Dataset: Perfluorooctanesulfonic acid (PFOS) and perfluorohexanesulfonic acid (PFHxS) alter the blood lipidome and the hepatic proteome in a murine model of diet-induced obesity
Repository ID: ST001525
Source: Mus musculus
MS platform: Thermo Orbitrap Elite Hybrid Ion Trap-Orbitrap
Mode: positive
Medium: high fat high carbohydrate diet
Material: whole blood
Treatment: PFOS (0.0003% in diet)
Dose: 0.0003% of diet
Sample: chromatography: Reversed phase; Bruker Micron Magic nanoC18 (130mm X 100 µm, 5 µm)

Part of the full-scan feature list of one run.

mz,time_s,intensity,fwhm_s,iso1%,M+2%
358.149,3100,1.4e3,40,-,-
399.080,3104,2.5e4,16,58,-
391.091,3104,4.6e3,13,36,-
624.198,3109,1.1e4,85,41,28
450.298,3109,2.4e3,43,-,-
652.192,3109,2.0e3,45,-,-
366.373,3109,1.7e3,81,-,-
634.406,3109,1.6e3,131,-,-
687.199,3109,1.4e3,98,-,-
622.513,3113,1.7e3,43,-,-
791.246,3113,1.4e3,27,-,-
385.274,3113,1.2e3,14,-,-
448.099,3117,1.1e3,19,-,-
872.562,3117,9.1e2,28,-,-
372.166,3118,1.4e3,40,-,-
752.605,3118,9.9e2,30,-,-
568.337,3125,1.7e3,33,-,-
357.146,3130,6.0e3,81,-,-
371.162,3130,5.3e3,89,-,-
430.913,3130,2.6e3,35,-,-
392.292,3130,1.4e3,65,-,-
376.259,3130,1.0e3,10,-,-
385.178,3132,2.6e3,118,-,-
496.131,3137,1.3e3,76,-,-
543.324,3137,9.4e2,19,-,-
361.273,3141,2.0e3,109,-,-
441.240,3141,1.2e3,37,-,-
637.426,3141,1.2e3,72,-,-
816.537,3141,1.2e3,32,-,-
440.345,3141,9.6e2,27,-,-
399.080,3143,4.7e3,44,72,-
507.363,3143,3.3e3,63,-,-
605.551,3143,3.3e3,125,-,-
544.908,3143,2.6e3,43,-,-
581.284,3143,1.9e3,70,-,-
568.263,3143,1.6e3,40,-,-
443.929,3143,1.5e3,40,-,-
504.344,3146,3.9e3,63,31,-
371.227,3146,1.1e3,22,-,-
597.059,3149,2.8e3,56,32,-
911.144,3149,2.5e3,86,72,-
363.196,3149,1.8e3,77,-,-
481.263,3149,1.7e3,49,-,-
575.096,3149,1.0e3,19,-,-
636.422,3152,3.3e3,122,-,-
392.157,3152,2.5e3,53,-,-
599.503,3152,2.3e3,79,41,-
648.505,3152,1.7e3,100,-,-
490.281,3152,1.5e3,40,-,-
606.554,3152,1.4e3,89,-,-
443.253,3152,1.3e3,52,-,-
549.487,3152,1.2e3,63,-,-
479.187,3152,8.9e2,28,-,-
376.395,3156,2.2e4,88,24,-
506.360,3156,1.2e4,63,-,-
439.341,3156,3.9e3,92,-,-
465.249,3156,2.8e3,60,-,-
351.130,3156,2.7e3,44,-,-
787.667,3156,2.1e3,131,-,-
379.161,3156,1.5e3,40,-,-
580.360,3156,1.4e3,116,-,-
622.371,3156,1.4e3,71,-,-
420.188,3156,1.2e3,30,-,-
912.523,3156,1.2e3,52,-,-
546.354,3161,7.0e3,74,-,-
525.373,3161,3.6e3,135,-,-
365.146,3161,3.0e3,40,-,-
383.156,3161,1.7e3,37,-,-
421.272,3161,1.1e3,58,-,-
494.324,3163,2.4e4,34,22,-
476.313,3163,9.8e3,37,23,-
369.140,3163,1.9e3,53,-,-
406.172,3163,1.7e3,49,-,-
367.883,3163,1.3e3,25,-,-
489.111,3165,1.4e4,42,20,-
459.906,3165,8.7e3,53,-,-
495.128,3165,6.3e3,127,-,-
424.897,3165,4.1e3,59,-,-
516.305,3165,2.9e3,34,-,-
408.909,3165,2.2e3,41,-,-
554.854,3165,2.0e3,52,-,-
599.253,3165,1.6e3,73,-,-
675.441,3165,1.5e3,88,-,-
546.487,3165,1.5e3,69,-,-
564.985,3165,1.4e3,22,-,-
649.426,3165,1.3e3,76,-,-
703.574,3165,1.2e3,61,-,-
676.546,3165,1.1e3,50,-,-
720.588,3165,9.3e2,41,-,-
418.880,3170,9.8e3,44,-,-
433.153,3170,9.8e3,83,19,-
436.890,3170,5.7e3,52,-,-
377.091,3170,5.3e3,68,-,-
387.193,3170,3.0e3,99,-,-
477.917,3170,2.4e3,52,-,-
359.240,3170,1.4e3,60,-,-
526.328,3173,3.7e3,38,32,-
801.180,3173,1.8e3,63,-,-
538.386,3173,1.4e3,97,-,-
624.386,3173,1.2e3,69,-,-
651.533,3173,1.1e3,44,-,-
433.047,3173,1.0e3,94,-,-
820.209,3173,1.0e3,60,-,-
892.590,3173,9.7e2,57,-,-
544.339,3176,1.4e4,33,30,-
629.549,3176,7.6e3,60,51,-
655.315,3176,4.6e3,91,44,-
674.437,3176,4.0e3,147,-,-
623.315,3176,3.6e3,77,30,-
603.535,3176,3.6e3,136,48,-
507.122,3176,2.7e3,64,-,-
547.358,3176,2.2e3,70,-,-
528.344,3176,2.2e3,61,-,-
435.308,3176,2.0e3,118,61,-
705.590,3176,1.9e3,76,-,-
625.085,3176,1.8e3,61,-,-
523.114,3176,1.5e3,117,-,-
980.277,3176,1.4e3,57,76,-
493.352,3176,1.3e3,46,-,-
413.077,3176,1.1e3,38,-,-
633.149,3176,1.1e3,55,-,-
800.159,3176,1.0e3,62,-,-
502.329,3181,1.3e4,64,29,-
425.288,3181,4.4e3,45,-,-
596.356,3181,2.8e3,41,-,-
731.605,3181,2.4e3,85,53,-
477.357,3181,2.2e3,93,-,-
454.901,3181,2.0e3,68,-,-
623.410,3181,1.9e3,84,-,-
594.376,3181,1.9e3,118,-,-
763.180,3181,1.7e3,127,-,-
565.313,3181,1.6e3,75,-,-
465.083,3181,1.5e3,49,-,-
759.636,3181,1.5e3,103,-,-
566.321,3181,1.4e3,22,-,-
651.441,3181,1.4e3,72,-,-
660.422,3181,1.3e3,35,-,-
543.117,3181,1.2e3,59,-,-
652.418,3181,1.2e3,82,-,-
858.584,3181,1.2e3,127,-,-
639.281,3181,1.2e3,49,-,-
665.457,3181,1.2e3,95,-,-
578.522,3181,1.1e3,44,-,-
841.153,3181,1.1e3,58,-,-
833.571,3181,1.1e3,93,-,-
542.321,3185,4.6e3,77,26,-
427.390,3185,2.1e3,38,-,-
608.393,3185,1.6e3,93,-,-
677.296,3185,1.4e3,94,-,-
846.547,3185,1.3e3,94,-,-
803.242,3185,1.3e3,53,-,-
810.526,3185,1.2e3,79,-,-
694.464,3190,2.3e3,65,-,-
909.238,3190,2.1e3,56,72,51
829.540,3190,2.0e3,151,-,-
760.201,3190,1.8e3,81,-,-
834.219,3190,1.6e3,51,-,-
666.397,3190,1.5e3,104,-,-
672.279,3190,1.4e3,22,-,-
759.221,3190,1.3e3,90,-,-
652.381,3190,1.2e3,64,-,-
706.429,3190,1.1e3,35,-,-
559.131,3190,1.0e3,30,-,-
727.143,3190,9.2e2,46,-,-
393.086,3193,1.7e4,26,14,-
471.131,3193,1.0e4,25,23,-
518.322,3193,7.0e3,30,26,-
648.279,3193,2.1e3,36,-,-
601.089,3193,2.1e3,34,-,-
833.514,3193,1.9e3,116,-,-
632.391,3193,1.9e3,84,-,-
804.262,3193,1.9e3,69,-,-
583.324,3193,1.8e3,98,-,-
636.387,3193,1.8e3,95,-,-
688.453,3193,1.6e3,93,-,-
852.536,3193,1.5e3,109,-,-
949.218,3193,1.5e3,13,-,-
831.556,3193,1.4e3,66,-,-
790.558,3193,1.2e3,62,-,-
858.203,3193,1.1e3,66,-,-
806.261,3193,1.0e3,22,-,-
1072.306,3194,4.0e3,62,102,89
1222.343,3194,3.3e3,58,63,32
791.247,3194,1.7e3,80,75,-
984.255,3194,1.4e3,76,-,-
911.561,3194,1.4e3,39,-,-
812.541,3194,1.3e3,108,-,-
559.303,3194,1.3e3,82,-,-
1295.364,3194,1.2e3,50,121,-
998.287,3196,2.7e4,62,94,75
924.269,3196,2.5e4,65,84,64
850.250,3196,1.6e4,65,71,-
449.149,3196,6.7e3,27,22,-
853.248,3196,4.4e3,62,-,-
1149.324,3196,2.8e3,56,63,-
837.548,3196,2.7e3,72,-,-
1220.343,3196,2.5e3,62,-,-
856.511,3196,1.7e3,122,-,-
666.210,3196,1.7e3,67,-,-
870.549,3196,1.4e3,46,-,-
